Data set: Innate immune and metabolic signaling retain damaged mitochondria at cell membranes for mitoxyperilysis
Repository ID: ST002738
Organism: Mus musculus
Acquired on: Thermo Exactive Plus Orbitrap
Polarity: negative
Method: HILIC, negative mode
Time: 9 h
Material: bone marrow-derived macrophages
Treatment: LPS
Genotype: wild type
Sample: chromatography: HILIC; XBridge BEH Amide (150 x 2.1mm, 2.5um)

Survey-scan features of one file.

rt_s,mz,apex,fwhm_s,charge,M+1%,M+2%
741,166.9837,1.7e5,127,-,-,-
741,148.0283,1.4e5,9,-,-,-
741,91.6331,1.3e5,23,-,-,-
741,222.9678,1.0e5,65,-,-,-
741,268.8010,7.7e4,28,-,-,-
741,341.0369,7.4e4,24,-,-,-
741,215.0923,7.0e4,19,-,-,-
741,89.0147,6.7e4,14,-,-,-
741,245.0778,4.3e4,23,-,-,-
741,89.0098,4.1e4,19,-,-,-
743,251.0046,9.6e4,55,-,-,-
743,89.0021,9.2e4,9,-,-,-
743,208.0615,8.2e4,21,-,-,-
743,90.0304,8.1e4,43,-,-,-
743,146.0459,7.7e4,53,-,-,-
743,694.6700,7.0e4,14,-,-,-
743,128.9992,6.0e4,14,-,-,-
743,99.0451,4.7e4,19,-,-,-
743,113.0608,4.7e4,36,-,-,-
743,71.0495,4.6e4,9,-,-,-
745,522.2830,8.8e5,21,1,27,-
745,251.0784,6.2e5,24,1,8,-
745,287.0549,1.0e5,21,-,-,-
745,260.0443,9.4e4,14,-,-,-
745,89.0009,8.5e4,19,-,-,-
745,238.0488,6.1e4,21,-,-,-
745,198.0187,5.4e4,19,-,-,-
745,89.0374,5.3e4,21,-,-,-
745,283.0115,4.4e4,17,-,-,-
748,71.0134,2.1e5,33,-,-,-
748,236.0788,1.2e5,12,-,-,-
748,89.0471,9.7e4,19,-,-,-
748,144.9700,5.6e4,19,-,-,-
748,437.2672,5.5e4,14,-,-,-
748,119.0363,5.2e4,31,-,-,-
748,281.2484,4.7e4,33,-,-,-
748,293.1140,4.5e4,19,-,-,-
748,163.0396,4.3e4,19,-,-,-
750,186.0456,1.2e6,45,-,-,-
750,621.3065,9.6e5,12,1,36,-
750,623.3225,2.5e5,10,1,32,-
750,449.2038,1.8e5,10,-,-,-
750,520.2674,1.2e5,14,-,-,-
750,125.0010,7.5e4,46,-,-,-
750,513.1544,6.0e4,14,-,-,-
750,71.0496,5.9e4,14,-,-,-
750,351.1021,4.9e4,10,-,-,-
750,740.5395,4.4e4,31,-,-,-
753,219.0679,3.0e5,24,1,11,-
753,241.1192,2.7e5,14,-,-,-
753,258.0551,2.6e5,17,-,-,-
753,643.2903,2.5e5,10,1,27,-
753,193.0998,2.2e5,45,-,-,-
753,645.3063,1.8e5,7,-,-,-
753,89.0463,1.2e5,26,-,-,-
753,101.0607,1.2e5,62,-,-,-
753,294.0324,8.7e4,14,-,-,-
753,510.3199,8.2e4,19,-,-,-
753,89.0409,5.2e4,17,-,-,-
753,89.0117,5.2e4,24,-,-,-
753,217.0345,5.1e4,14,-,-,-
753,309.1078,5.1e4,24,-,-,-
753,148.8637,4.7e4,22,-,-,-
753,159.0244,4.7e4,19,-,-,-
753,409.2360,4.6e4,33,-,-,-
753,883.5386,4.5e4,19,-,-,-
753,164.0578,4.3e4,17,-,-,-
753,342.2401,4.2e4,17,-,-,-
753,224.0278,4.1e4,17,-,-,-
755,89.0327,1.5e5,33,-,-,-
755,229.1345,1.4e5,29,1,10,-
755,137.0356,1.3e5,24,-,-,-
755,185.0819,5.3e4,55,-,-,-
755,138.0197,5.3e4,17,-,-,-
755,181.0717,4.2e4,22,-,-,-
757,152.0232,4.0e5,22,-,-,-
757,494.2520,2.3e5,12,1,24,-
757,157.0274,1.1e5,22,-,-,-
757,291.1018,1.1e5,24,-,-,-
757,89.0022,9.7e4,17,-,-,-
757,416.1287,9.4e4,14,-,-,-
757,304.9456,8.8e4,60,-,-,-
757,224.0673,8.3e4,17,-,-,-
757,673.4843,4.8e4,26,-,-,-
757,72.9927,4.7e4,29,-,-,-
757,402.1379,4.6e4,10,-,-,-
757,376.2243,4.3e4,14,-,-,-
760,496.2677,5.6e5,12,1,17,-
760,625.3377,1.3e5,12,-,-,-
760,89.0150,1.2e5,31,-,-,-
760,159.0409,7.9e4,22,-,-,-
760,108.0202,7.8e4,17,-,-,-
760,187.0028,7.6e4,19,-,-,-
760,316.1208,7.5e4,26,-,-,-
760,89.0344,6.8e4,12,-,-,-
760,350.1510,6.0e4,17,-,-,-
760,121.0508,5.2e4,14,-,-,-
760,91.0309,5.1e4,41,-,-,-
762,252.0875,7.3e5,12,1,14,-
762,146.0823,6.1e5,17,-,-,-
